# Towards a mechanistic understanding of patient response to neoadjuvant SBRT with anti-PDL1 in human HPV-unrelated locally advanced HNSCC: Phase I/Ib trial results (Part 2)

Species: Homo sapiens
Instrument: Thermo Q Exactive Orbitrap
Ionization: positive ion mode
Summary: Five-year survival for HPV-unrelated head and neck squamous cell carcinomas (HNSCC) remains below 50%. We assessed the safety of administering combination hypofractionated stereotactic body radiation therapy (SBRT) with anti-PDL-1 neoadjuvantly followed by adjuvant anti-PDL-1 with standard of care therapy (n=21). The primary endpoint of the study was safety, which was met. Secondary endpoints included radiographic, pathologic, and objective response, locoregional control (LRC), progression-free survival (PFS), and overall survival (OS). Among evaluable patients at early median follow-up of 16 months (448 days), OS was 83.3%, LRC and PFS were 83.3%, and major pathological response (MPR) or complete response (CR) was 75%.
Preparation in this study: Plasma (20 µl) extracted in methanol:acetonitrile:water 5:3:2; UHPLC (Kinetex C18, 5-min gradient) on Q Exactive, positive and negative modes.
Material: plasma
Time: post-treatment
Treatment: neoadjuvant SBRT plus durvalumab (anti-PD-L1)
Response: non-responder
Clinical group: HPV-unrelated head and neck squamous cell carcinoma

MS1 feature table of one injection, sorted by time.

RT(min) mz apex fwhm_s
0.65 82.026 1.0e5 3
0.65 363.998 8.5e4 3
0.65 244.870 2.2e5 2
0.65 121.974 2.1e5 2
0.66 177.025 4.5e5 2
0.66 308.954 4.4e5 1
0.66 504.868 3.7e5 2
0.66 152.022 2.6e5 1
0.66 298.052 2.3e5 4
0.66 116.962 8.2e4 3
0.67 270.797 4.4e5 1
0.67 152.032 4.4e5 2
0.67 366.913 4.3e5 1
0.67 280.847 4.2e5 1
0.67 220.067 4.1e5 1
0.67 364.916 4.1e5 1
0.67 115.063 3.9e5 1
0.67 273.961 3.0e5 1
0.67 424.871 2.9e5 1
0.67 212.839 2.9e5 1
0.67 250.996 2.7e5 1
0.67 133.061 2.6e5 3
0.67 285.902 2.4e5 1
0.67 329.923 2.3e5 1
0.67 282.844 2.3e5 1
0.67 227.944 2.1e5 1
0.67 155.043 2.0e5 2
0.67 338.806 1.7e5 1
0.67 340.802 1.4e5 1
0.67 85.028 4.4e5 2
0.67 79.042 3.5e5 2
0.67 365.105 2.4e5 2
0.67 180.904 1.9e5 2
0.68 171.076 1.8e5 2
0.68 276.119 3.5e5 3
0.68 277.089 3.2e5 2
0.68 213.147 1.0e5 12
0.69 87.093 4.6e5 2
0.69 131.053 4.5e5 3
0.69 241.154 4.4e5 1
0.69 259.079 4.1e5 1
0.69 158.117 4.0e5 2
0.69 88.112 3.9e5 1
0.69 219.098 3.5e5 1
0.69 597.052 3.4e5 1
0.69 209.092 3.3e5 1
0.69 68.997 3.3e5 1
0.69 123.055 3.0e5 2
0.69 230.096 3.0e5 2
0.69 132.987 3.0e5 2
0.69 134.027 2.9e5 1
0.69 224.128 2.8e5 1
0.69 194.117 2.7e5 1
0.69 189.123 2.4e5 1
0.69 121.966 2.2e5 1
0.69 176.128 2.2e5 1
0.69 122.096 2.1e5 1
0.69 69.070 1.9e5 1
0.69 247.042 1.9e5 2
0.69 258.110 1.8e5 2
0.69 82.002 1.5e5 1
0.69 96.044 1.2e5 1
0.69 145.513 1.0e5 2
0.69 673.849 4.6e5 2
0.69 438.980 4.4e5 1
0.69 153.139 4.2e5 1
0.69 178.134 3.7e5 1
0.69 212.007 3.7e5 2
0.69 104.053 3.4e5 1
0.69 119.083 3.2e5 2
0.69 423.007 2.9e5 1
0.69 79.021 2.9e5 3
0.69 103.054 2.6e5 2
0.69 162.058 2.5e5 1
0.69 742.835 2.5e5 1
0.69 750.814 2.2e5 1
0.69 181.072 2.1e5 2
0.69 91.054 2.1e5 1
0.69 655.988 1.8e5 1
0.69 278.024 1.8e5 3
0.69 293.098 1.8e5 1
0.69 125.023 1.7e5 1
0.69 149.060 1.6e5 2
0.69 717.841 1.4e5 2
0.69 96.081 1.3e5 1
0.69 114.055 1.2e5 1
0.69 170.118 1.1e5 1
0.69 98.096 9.2e4 4
0.69 283.263 7.3e4 8
0.70 140.011 4.5e5 5
0.70 336.944 4.3e5 2
0.70 806.803 4.2e5 2
0.70 733.833 4.1e5 2
0.70 289.980 4.0e5 2
0.70 719.819 2.5e5 2
0.70 287.979 2.2e5 2
0.70 872.748 2.2e5 1
0.70 217.104 1.8e5 1
0.70 142.086 1.6e5 2
0.70 187.096 1.5e5 3
